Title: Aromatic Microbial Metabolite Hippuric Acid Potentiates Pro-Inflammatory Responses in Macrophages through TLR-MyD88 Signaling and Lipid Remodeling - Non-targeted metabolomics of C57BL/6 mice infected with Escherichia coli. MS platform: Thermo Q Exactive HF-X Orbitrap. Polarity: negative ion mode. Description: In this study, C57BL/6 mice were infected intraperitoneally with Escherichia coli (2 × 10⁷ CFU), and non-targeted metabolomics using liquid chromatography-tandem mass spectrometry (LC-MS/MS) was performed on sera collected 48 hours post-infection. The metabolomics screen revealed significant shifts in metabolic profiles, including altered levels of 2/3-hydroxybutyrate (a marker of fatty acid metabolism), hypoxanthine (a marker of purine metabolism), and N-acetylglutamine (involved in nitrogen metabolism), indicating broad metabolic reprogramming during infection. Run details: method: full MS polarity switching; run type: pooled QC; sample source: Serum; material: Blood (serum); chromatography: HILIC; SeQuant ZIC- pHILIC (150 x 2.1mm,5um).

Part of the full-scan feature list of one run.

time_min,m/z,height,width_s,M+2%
1.46,187.0070,8.4e6,4,-
1.46,143.1077,5.7e6,12,-
1.48,239.0598,1.6e7,16,-
1.48,818.5574,7.3e6,20,21
1.50,93.0345,4.8e6,8,-
1.53,512.2691,6.0e6,23,-
1.57,321.0440,6.2e6,19,-
1.59,524.2788,1.1e7,21,-
1.59,93.0345,5.6e6,11,-
1.68,187.0071,2.2e7,18,-
1.70,172.9914,2.2e7,19,-
1.72,112.9855,4.3e6,37,-
1.74,93.0345,5.9e6,6,-
1.74,391.2857,5.7e6,18,4
1.76,500.2789,8.1e6,19,5
1.76,481.2365,6.4e6,18,4
1.78,514.2848,5.2e7,19,5
1.78,129.0557,1.7e7,15,-
1.78,463.2836,7.2e6,18,-
1.80,437.2676,2.3e7,18,3
1.80,628.3266,1.2e7,18,5
1.81,584.3578,3.7e7,18,5
1.81,582.3424,2.2e7,18,-
1.81,476.2787,7.3e6,19,-
1.81,457.2366,6.5e6,19,-
1.81,522.3570,4.9e6,18,7
1.83,604.3266,1.5e7,17,-
1.83,188.9863,7.6e6,10,4
1.85,580.3264,6.9e7,15,-
1.85,433.2363,4.4e7,15,3
1.85,435.2518,3.8e7,16,3
1.85,459.2522,1.5e7,16,-
1.85,410.2397,1.4e7,12,-
1.85,518.3256,1.2e7,13,3
1.85,464.2784,9.8e6,12,3
1.85,93.0345,5.3e6,7,-
1.85,488.2788,5.3e6,16,7
1.85,78.9590,4.9e6,10,-
1.87,556.3262,1.0e8,12,5
1.87,206.0823,6.1e6,8,-
1.87,468.2496,4.4e6,12,-
1.91,409.2363,6.6e7,13,-
1.91,494.3257,1.7e7,13,3
1.91,172.0979,8.9e6,10,-
1.91,93.0345,6.0e6,15,-
1.93,115.0400,1.2e7,6,-
1.93,237.1246,4.4e6,30,-
1.94,407.2806,4.3e7,6,3
1.94,158.0822,6.9e6,4,-
1.94,101.0607,5.4e6,4,-
1.94,131.0713,5.1e6,10,-
1.94,393.2651,4.3e6,4,-
1.96,184.0711,4.1e7,3,-
1.96,192.0667,1.7e7,4,-
1.96,117.0557,1.5e7,4,-
1.96,91.0221,1.2e7,6,-
1.96,149.0008,1.0e7,3,-
1.96,178.0510,9.5e6,3,-
1.96,126.0608,6.9e6,3,-
1.96,87.0451,5.0e6,4,-
2.00,94.9806,1.0e7,44,-
2.02,166.0543,9.6e6,6,4
2.06,75.0087,1.4e8,4,-
2.07,75.0087,2.1e8,4,-
2.11,75.0087,3.5e8,4,-
2.13,172.9913,7.5e6,48,-
2.17,75.0087,4.3e8,6,1
2.22,76.0120,1.2e7,29,-
2.22,94.9806,8.6e6,9,-
2.24,75.0087,4.5e8,6,1
2.30,75.0087,4.4e8,4,-
2.34,75.0087,4.5e8,6,-
2.35,75.0087,3.9e8,6,-
2.39,75.0087,4.1e8,9,-
2.50,75.0087,3.3e8,6,-
2.50,282.2520,9.9e6,19,-
2.52,187.0070,4.6e6,4,-
2.54,227.2018,6.2e6,4,-
2.56,91.0220,6.2e6,4,-
2.58,94.9806,1.2e7,21,-
2.60,75.0087,2.9e8,7,-
2.62,91.0220,6.0e6,11,-
2.62,192.0666,5.3e6,9,-
2.62,112.9855,5.2e6,9,-
2.63,75.0087,2.9e8,11,-
2.63,126.0608,1.0e7,9,-
2.63,76.0121,6.2e6,4,-
2.63,227.2018,5.7e6,15,-
2.63,187.0070,4.8e6,10,-
2.67,117.0557,8.0e6,9,-
2.69,237.1245,4.7e6,16,-
2.71,184.0710,2.3e7,4,-
2.73,93.0345,9.6e6,21,-
2.75,584.3578,1.3e7,29,6
2.75,178.0510,1.0e7,6,-
2.75,112.9855,7.4e6,10,-
2.75,582.3425,7.0e6,29,-
2.75,604.3267,4.7e6,30,-
2.76,556.3262,4.0e7,18,5
2.76,409.2363,2.7e7,23,2
2.76,580.3265,2.5e7,20,-
2.76,514.2848,2.0e7,18,5
2.76,433.2363,1.8e7,26,2
2.76,435.2518,1.5e7,26,3
2.76,121.0294,1.1e7,7,-
2.76,192.0667,1.1e7,10,-
2.76,437.2676,8.3e6,29,-
2.76,494.3258,7.4e6,18,4
2.76,459.2522,5.1e6,27,-
2.78,126.0608,7.1e7,6,-
2.78,103.0398,1.2e7,4,-
2.78,129.0557,6.0e6,25,-
2.80,407.2806,6.4e7,4,3
2.80,144.0665,4.0e7,3,-
2.80,87.0451,2.2e7,4,-
2.80,117.0557,1.9e7,6,-
2.80,140.0812,1.6e7,4,-
2.80,183.0678,1.3e7,4,-
2.80,264.1371,1.0e7,4,-
2.80,185.0744,1.0e7,4,-
2.80,176.0387,9.4e6,4,7
2.80,393.2650,9.3e6,4,-
2.80,121.0406,8.4e6,4,-
2.80,179.0544,8.3e6,4,-
2.80,142.0508,6.2e6,6,-
2.82,212.0024,3.4e8,3,4
2.82,202.0511,4.8e7,3,-
2.82,251.1290,2.5e7,4,-
2.82,245.0932,1.6e7,4,-
2.82,104.0433,1.4e7,3,-
2.82,221.0744,1.1e7,3,-
2.82,295.1187,6.1e6,3,-
2.82,85.0295,5.9e6,4,-
2.84,75.0087,1.9e8,9,-
2.84,87.0087,7.3e7,3,-
2.84,125.0355,2.4e7,6,2
2.84,175.0724,6.0e6,4,-
2.86,87.0087,1.4e8,4,-
2.86,110.9757,6.2e6,7,-
2.88,87.0087,2.2e8,4,1
2.88,75.0087,1.7e8,6,-
2.88,151.0512,9.0e6,7,-
2.90,87.0088,2.2e8,3,1
2.91,204.0666,4.7e6,3,-
2.93,87.0088,1.6e8,4,1
2.93,75.0087,1.6e8,12,-
2.93,166.0543,5.6e6,16,-
2.97,75.0087,1.4e8,6,-
2.97,87.0087,1.1e8,6,-
2.99,204.0667,1.7e7,7,1
3.08,283.0824,6.4e6,10,-
3.10,75.0087,1.1e8,6,-
3.12,103.0400,1.3e7,6,-
3.14,75.0087,1.1e8,6,-
3.16,94.9807,1.3e7,6,-
3.16,166.0543,7.9e6,15,-
3.18,179.0350,5.6e6,8,-
3.19,75.0088,8.7e7,4,-
3.23,75.0087,9.0e7,6,-
3.25,103.0400,1.0e8,4,-
3.27,87.0088,1.8e7,39,-
3.27,89.0244,1.6e7,3,-
3.27,218.1034,1.5e7,7,1
3.27,166.0179,1.4e7,6,-
3.27,111.0199,1.3e7,6,-
3.33,103.0399,1.6e8,4,-
3.33,89.0243,1.0e8,4,-
3.34,89.0244,1.8e8,4,-
3.34,75.0087,7.3e7,7,-
3.34,166.0179,1.8e7,9,4
3.34,94.9806,1.3e7,7,-
3.36,111.0199,1.8e7,8,-
3.36,93.0345,5.7e6,35,-
3.38,89.0244,4.9e8,4,-
3.38,201.0576,1.4e7,4,-
3.40,104.0433,9.0e6,15,-
3.40,212.0023,8.9e6,26,-
3.40,166.0542,8.2e6,9,-
3.40,184.0710,5.6e6,6,-
3.44,89.0244,7.8e8,4,-
3.44,103.0400,1.8e8,7,-
3.48,89.0244,1.1e9,4,-
3.48,166.0542,7.8e6,19,-
3.49,91.0285,7.5e6,8,-
3.55,89.0223,9.9e6,10,-
3.55,89.0174,5.8e6,4,-
3.57,103.0400,1.1e8,11,-
3.57,89.0178,6.7e6,10,-
3.59,89.0313,6.0e6,4,-
3.61,89.0186,4.8e6,7,-
3.64,89.0244,2.2e9,4,1
3.68,89.0244,2.5e9,4,1
3.68,75.0087,1.3e7,17,-
3.72,89.0243,2.3e9,7,1
3.74,187.0419,7.3e7,17,1
3.74,186.0455,1.7e7,19,25
3.76,90.0276,9.6e7,13,-
3.76,89.0230,1.7e7,9,-
3.77,89.0260,2.1e7,10,-
3.81,89.0244,1.3e9,9,-
3.83,181.0506,1.8e7,10,-
3.85,103.0400,4.9e7,8,-
3.89,103.0400,4.6e7,9,-
3.89,87.0089,9.1e6,8,-
3.90,187.0419,3.3e7,3,-
3.90,166.0543,9.3e6,10,-
3.92,94.9806,1.5e7,18,-
3.92,93.0345,5.8e6,16,-
3.96,89.0244,4.4e8,12,1
3.98,89.0244,3.6e8,4,1
4.02,166.0542,8.7e6,4,-
4.07,75.0087,8.0e6,22,-
4.09,235.0824,1.7e7,16,1
4.13,89.0244,3.1e8,4,-
4.13,103.0400,2.8e7,6,-
4.17,89.0244,3.0e8,7,-
4.17,103.0401,2.7e7,4,-
4.17,94.9806,1.5e7,8,-
4.22,255.2331,1.0e7,16,-
4.22,166.0543,9.7e6,12,-
4.22,281.2486,7.7e6,17,-
4.22,279.2330,5.8e6,13,1
4.22,93.0345,5.7e6,8,-
4.24,91.0399,5.4e6,4,-
4.26,89.0244,2.9e8,4,-
4.26,94.9806,1.5e7,7,-
4.28,89.0244,2.8e8,7,1
4.30,89.0244,2.8e8,7,1
4.30,94.9806,1.5e7,8,-
4.32,103.0400,2.2e7,8,-
4.32,166.0543,9.3e6,7,-
4.32,112.0516,6.7e6,12,-
4.32,93.0345,6.1e6,19,-
4.34,89.0244,2.6e8,4,1
4.37,91.0399,1.5e7,6,-
4.41,89.0244,2.5e8,16,-
4.45,135.0662,2.9e7,7,-
4.45,103.0400,1.9e7,6,-
4.47,90.0276,8.7e6,11,-
4.49,94.9806,1.6e7,10,-
4.49,166.0543,9.4e6,12,-
4.52,103.0400,2.0e7,13,-
4.56,135.0662,4.1e7,15,1
4.56,128.0352,7.2e6,6,-
4.60,94.9806,1.5e7,9,-
4.62,128.0352,1.5e7,3,-
4.64,166.0543,9.3e6,8,-
4.65,93.0345,5.9e6,25,-
4.71,89.0244,1.9e8,4,-
4.71,111.0199,8.4e6,9,-
4.71,243.0622,5.1e6,7,-
4.73,124.9913,1.3e7,6,-
4.75,135.0662,1.9e7,7,-
4.77,89.0244,1.7e8,4,-
4.77,166.0543,8.9e6,7,-
4.79,111.0199,9.9e6,6,-
4.79,243.0623,6.3e6,13,-
4.80,89.0244,1.8e8,16,-
4.82,124.9913,2.2e7,3,-
4.82,103.0149,1.4e7,6,-
4.84,128.0352,3.0e7,15,-
4.84,94.9806,1.5e7,9,-
4.86,124.9913,2.8e7,8,-
4.86,111.0199,9.2e6,8,-
4.88,128.0353,2.9e7,6,-
4.88,166.0543,9.7e6,6,-
4.90,103.0149,2.3e7,4,-
4.90,94.9806,1.6e7,12,-
4.90,103.0400,8.4e6,7,-
4.95,103.0149,2.3e7,3,1
4.95,103.0400,7.5e6,6,-
4.97,124.9913,2.8e7,21,-
4.97,94.9806,1.6e7,20,-
4.97,75.0087,4.3e6,8,-
4.99,103.0149,2.4e7,4,1
4.99,94.9806,1.7e7,4,-
4.99,187.0419,1.6e7,3,-
5.01,166.0543,9.9e6,8,-
5.03,89.0244,8.2e7,20,-
5.03,128.0352,2.5e7,7,-
5.03,94.9806,1.6e7,7,-
5.05,103.0149,2.0e7,7,-
5.07,128.0353,2.3e7,6,-
5.10,164.0717,1.1e7,5,-
5.12,103.0149,1.0e7,3,-
5.16,187.0420,6.5e6,5,-
5.18,103.0149,8.6e6,7,-
5.18,75.0087,6.0e6,6,-
5.20,164.0717,2.7e7,6,-
5.20,128.0353,2.4e7,8,-
5.20,93.0346,5.7e6,17,-
5.24,94.9806,1.5e7,7,-
5.25,128.0353,2.3e7,6,-
5.29,128.0353,2.2e7,15,-
5.29,75.0087,5.2e6,11,-
5.35,164.0717,4.4e7,15,-
5.35,94.9806,1.6e7,20,-
5.35,166.0542,1.1e7,21,-
5.39,89.0244,3.4e7,14,-
5.39,174.0989,7.4e6,23,-
5.44,187.0724,6.4e6,9,-
5.54,187.0724,8.3e6,12,-
5.57,166.0542,1.1e7,11,-
5.57,93.0346,5.5e6,12,-
5.61,89.0245,2.4e7,5,-
5.65,89.0244,2.4e7,8,-
5.65,94.9806,1.5e7,7,-
5.67,166.0543,1.1e7,6,-
5.71,75.0087,4.3e6,27,-
5.74,89.0245,2.2e7,7,-
5.80,80.9168,1.7e7,9,-
5.80,166.0543,1.2e7,9,-
5.80,78.9189,1.0e7,7,-
5.80,93.0346,4.8e6,9,-
5.82,130.0872,5.0e6,6,-
5.84,80.9168,1.3e7,7,-
5.84,78.9188,1.1e7,5,-
5.86,89.0245,2.2e7,6,-
5.87,130.0872,1.3e7,3,-
5.91,140.9192,7.3e6,10,-
5.93,130.0872,2.1e7,3,-
5.93,78.9189,1.6e7,6,-
5.97,80.9168,2.3e7,6,-
5.97,166.0543,1.1e7,4,-
5.97,140.9193,8.4e6,3,-
5.97,128.0353,4.4e6,6,-
5.99,78.9189,1.9e7,6,-
5.99,94.9806,1.6e7,19,-
5.99,187.0724,8.2e6,27,-
6.01,93.0346,4.6e6,19,-
6.02,80.9168,2.0e7,3,-
6.02,178.0721,5.3e6,18,1
6.04,89.0244,2.4e7,10,-
6.08,89.0245,2.8e7,4,-
6.08,80.9169,2.1e7,6,-
6.08,142.9171,8.4e6,21,1
6.08,140.9193,7.9e6,8,-
6.10,130.0873,5.6e7,7,-
6.10,137.1045,5.6e6,11,-
6.12,89.0244,2.9e7,8,-
6.14,130.0873,4.9e7,5,-
6.14,78.9189,1.4e7,7,-
6.16,94.9806,1.6e7,5,-
6.16,140.9193,6.8e6,6,-
6.17,80.9168,1.9e7,9,-
6.17,78.9189,1.6e7,8,-
6.19,94.9806,1.6e7,5,-
6.19,166.0543,1.5e7,12,4
6.27,94.9806,1.6e7,6,-
6.29,130.0873,2.6e7,3,-
6.29,166.0543,1.1e7,6,-
6.29,151.0261,9.4e6,6,-
6.31,94.9806,1.6e7,6,-
6.31,78.9189,8.4e6,11,-
6.34,151.0261,1.4e7,3,-
6.34,166.0543,1.2e7,19,-
6.40,130.0873,3.2e7,15,-
6.40,94.9806,1.7e7,6,-
6.40,163.0613,1.4e7,5,-
6.49,163.0613,2.6e7,11,1
6.53,96.9698,5.2e6,6,-
6.55,94.9807,1.7e7,5,-
6.57,130.0873,1.2e7,16,-
6.59,94.9806,1.8e7,34,-
6.59,199.0379,1.1e7,16,26
6.61,148.0438,7.2e6,10,-
6.61,98.9668,4.5e6,6,-
6.63,197.8081,4.6e6,7,-
6.66,96.9698,1.5e7,8,-
6.70,148.0438,7.5e6,11,-
6.72,96.9698,2.3e7,9,-
6.76,96.9698,2.5e7,6,-
6.78,199.0379,8.9e6,9,-
6.79,96.9698,2.9e7,6,-
6.87,96.9698,5.1e7,12,-
6.89,98.9668,1.5e7,8,-
6.91,259.1301,4.5e6,9,-
6.91,152.9958,4.3e6,23,-
6.93,98.9668,2.0e7,5,-
6.93,197.8081,1.8e7,5,-
6.93,195.8112,1.3e7,7,-
6.93,166.0544,8.9e6,21,-
6.93,173.0568,8.7e6,10,1
6.93,199.8052,8.2e6,6,-
6.93,162.8392,5.9e6,7,-
7.00,96.9698,5.7e7,11,-
7.00,243.0624,1.2e7,12,-
7.02,203.0828,3.4e7,15,-
7.06,98.9668,2.5e7,11,-
7.08,208.9347,1.3e7,17,-
7.08,135.0299,4.7e6,18,-
7.11,94.9807,1.6e7,10,-
7.13,96.9698,7.6e7,16,-
7.15,135.0299,1.0e7,4,-
7.17,116.0717,9.9e6,3,-
7.19,94.9807,1.5e7,9,-
7.21,208.9347,1.6e7,24,-
7.21,210.9317,6.7e6,30,-
7.23,98.9668,3.2e7,15,-
7.23,135.0299,2.1e7,7,1
